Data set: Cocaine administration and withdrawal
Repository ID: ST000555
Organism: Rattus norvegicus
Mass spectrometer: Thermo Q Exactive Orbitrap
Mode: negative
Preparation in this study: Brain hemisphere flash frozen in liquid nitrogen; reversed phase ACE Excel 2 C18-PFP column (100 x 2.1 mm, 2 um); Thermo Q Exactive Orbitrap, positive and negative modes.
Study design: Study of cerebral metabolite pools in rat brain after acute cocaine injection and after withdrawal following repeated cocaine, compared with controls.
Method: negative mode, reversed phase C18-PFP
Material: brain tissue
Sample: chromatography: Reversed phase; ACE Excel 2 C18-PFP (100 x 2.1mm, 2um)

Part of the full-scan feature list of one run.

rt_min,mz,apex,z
1.02,827.1,9.4e5,1
1.03,979.0,1.4e5,1
1.04,151.0,5.8e5,1
1.04,405.1,5.1e4,1
1.06,357.1,5.6e4,1
1.09,122.0,4.7e4,1
1.18,989.1,1.6e6,1
1.20,180.0,2.6e5,1
1.20,168.0,5.5e4,1
1.24,446.9,6.6e4,1
1.25,223.0,4.4e5,1
1.25,206.0,5.5e4,1
1.26,242.0,5.6e4,-
1.30,575.2,4.4e4,-
1.33,236.1,8.2e4,1
1.34,130.0,2.7e5,1
1.34,385.2,4.7e4,1
1.34,737.3,1.0e5,1
1.35,818.4,3.4e5,1
1.36,278.1,2.6e5,1
1.36,557.0,1.6e5,1
1.37,899.4,4.2e5,1
1.37,318.1,1.1e5,1
1.38,980.5,3.1e5,1
1.38,521.9,9.9e4,1
1.38,438.0,5.5e4,1
1.39,243.0,1.3e6,1
1.39,133.0,7.4e5,1
1.39,486.9,5.4e5,1
1.39,111.0,4.2e5,-
1.39,377.1,6.3e4,1
1.40,130.0,3.3e5,1
1.40,393.1,5.9e4,1
1.40,220.1,5.4e4,1
1.42,218.1,1.2e6,1
1.42,437.0,2.7e5,1
1.44,257.1,5.9e4,1
1.44,232.1,4.6e4,-
1.45,204.0,5.0e4,1
1.45,384.1,8.2e4,1
1.46,247.1,1.2e5,1
1.47,247.0,7.6e4,1
1.48,443.2,2.4e5,1
1.49,314.1,7.1e4,1
1.52,405.1,3.1e5,1
1.52,811.1,4.6e4,1
1.53,673.1,1.5e5,1
1.54,267.1,3.4e6,1
1.54,535.0,6.4e5,1
1.54,802.9,3.6e5,1
1.54,275.2,2.0e5,1
1.54,802.2,1.1e5,-
1.54,208.1,9.6e4,1
1.54,135.0,6.5e4,1
1.55,697.0,1.3e5,1
1.56,429.2,2.2e5,1
1.57,380.2,1.7e5,1
1.59,282.1,9.0e5,1
1.59,412.1,9.2e4,1
1.59,565.0,9.0e4,-
1.59,203.0,7.1e4,1
1.59,847.9,6.7e4,1
1.61,251.1,5.4e4,-
1.64,344.0,5.1e4,1
1.64,274.1,4.5e4,1
1.64,157.0,4.5e4,1
1.66,933.4,1.1e5,1
1.69,369.1,1.3e5,1
1.70,238.0,1.2e5,1
1.73,362.2,6.1e4,1
1.75,267.1,1.8e5,1
1.75,416.2,8.8e4,1
1.75,279.1,6.6e4,1
1.76,426.2,5.9e4,1
1.78,585.0,4.6e5,1
1.78,369.2,1.5e5,1
1.78,207.0,1.1e5,1
1.79,292.1,4.4e5,1
1.80,395.1,7.0e4,-
1.82,233.0,6.1e5,1
1.82,243.1,4.4e4,1
1.83,296.1,7.7e4,1
1.86,352.1,5.9e4,1
1.87,411.1,7.0e4,1
1.88,499.1,3.3e5,1
1.88,453.2,1.2e5,1
1.89,172.1,1.1e6,1
1.90,171.2,5.4e4,-
1.92,164.1,5.6e5,1
1.92,369.2,4.4e4,1
1.93,368.2,5.5e4,-
1.94,274.0,3.4e5,1
1.95,222.0,2.4e5,1
1.95,217.0,9.5e4,1
1.96,178.0,5.6e4,1
1.99,680.3,5.4e4,1
2.01,345.1,8.7e4,1
2.02,313.1,6.0e4,1
2.03,173.0,1.6e5,1
2.04,235.1,7.3e4,1
2.05,258.0,2.2e5,1
2.05,518.2,3.9e5,1
2.05,777.0,1.0e5,1
2.09,326.1,1.3e5,1
2.09,515.0,6.0e4,1
2.09,144.0,4.7e4,1
2.10,188.0,3.4e5,1
2.10,363.2,7.9e4,1
2.12,518.3,1.1e5,1
2.12,683.0,6.4e4,1
2.13,875.0,1.0e5,1
2.14,356.2,2.5e6,1
2.14,712.9,1.3e6,1
2.14,712.3,2.5e5,-
2.14,564.0,1.8e5,-
2.14,194.1,5.2e4,1
2.14,208.1,2.9e6,1
2.14,564.8,7.2e5,1
2.14,417.1,4.4e5,1
2.14,722.0,1.9e5,1
2.14,395.2,5.4e4,1
2.15,207.2,3.8e5,-
2.15,365.1,3.6e5,1
2.15,416.3,1.9e5,-
2.15,648.3,6.7e4,1
2.15,574.9,6.4e4,1
2.16,412.1,2.0e5,1
2.16,411.3,9.2e4,-
2.16,560.0,6.3e4,1
2.16,574.2,4.5e4,-
2.16,568.9,7.7e4,1
2.16,559.5,6.4e4,-
2.17,203.1,2.2e6,1
2.17,407.0,7.9e5,1
2.17,544.1,2.7e5,1
2.18,272.2,1.1e5,1
2.18,427.2,1.1e5,1
2.18,633.3,8.8e4,1
2.18,429.2,7.8e4,1
2.18,518.2,6.1e4,-
2.18,222.1,4.8e4,1
2.18,241.1,4.6e4,1
2.19,258.1,4.8e4,1
2.22,356.1,3.0e5,1
2.22,712.9,7.8e4,1
2.26,249.1,2.1e5,1
2.27,176.0,1.1e5,1
2.29,194.1,6.6e5,1
2.29,388.9,5.0e4,1
2.38,389.2,7.2e4,1
2.39,354.2,7.3e4,1
2.50,380.1,1.9e5,1
2.57,309.0,6.7e4,1
2.60,414.1,7.0e4,1
2.63,389.1,6.7e5,1
2.63,194.1,5.1e4,1
2.65,414.1,7.3e4,-
2.65,225.2,5.2e4,-
2.67,422.1,6.5e4,1
2.72,446.2,1.5e5,1
2.72,414.1,1.3e6,1
2.72,828.9,2.8e5,1
2.72,814.9,5.2e4,1
2.73,187.0,1.2e5,1
2.73,851.1,4.5e4,1
2.75,378.1,5.7e4,1
2.76,400.2,1.2e5,1
2.80,265.1,5.5e4,1
2.87,337.2,5.2e4,1
2.88,618.2,4.9e4,-
2.89,198.0,4.7e6,1
2.89,200.1,1.5e6,1
2.89,396.9,9.2e5,1
2.89,398.9,5.6e5,1
2.89,396.3,1.7e5,-
2.89,419.1,1.0e5,1
2.89,818.9,8.7e4,1
2.89,620.2,6.8e4,1
2.89,421.1,5.6e4,1
2.89,471.2,2.8e5,1
2.89,821.0,8.5e4,1
2.89,319.1,5.7e4,1
2.89,517.7,5.4e4,1
2.91,735.9,1.1e5,1
2.92,537.1,1.2e5,1
2.92,898.1,8.9e4,1
2.92,605.9,5.9e4,1
2.93,360.1,6.0e5,1
2.93,720.9,3.0e5,1
2.93,723.0,2.0e5,1
2.93,362.1,2.0e5,1
2.93,245.1,1.3e5,1
2.98,736.0,6.7e4,1
3.00,255.1,6.5e5,1
3.00,751.0,2.4e5,1
3.00,375.2,6.0e4,1
3.01,528.3,8.0e4,1
3.01,350.1,1.7e5,1
3.01,726.0,5.9e4,1
3.02,471.2,5.4e4,1
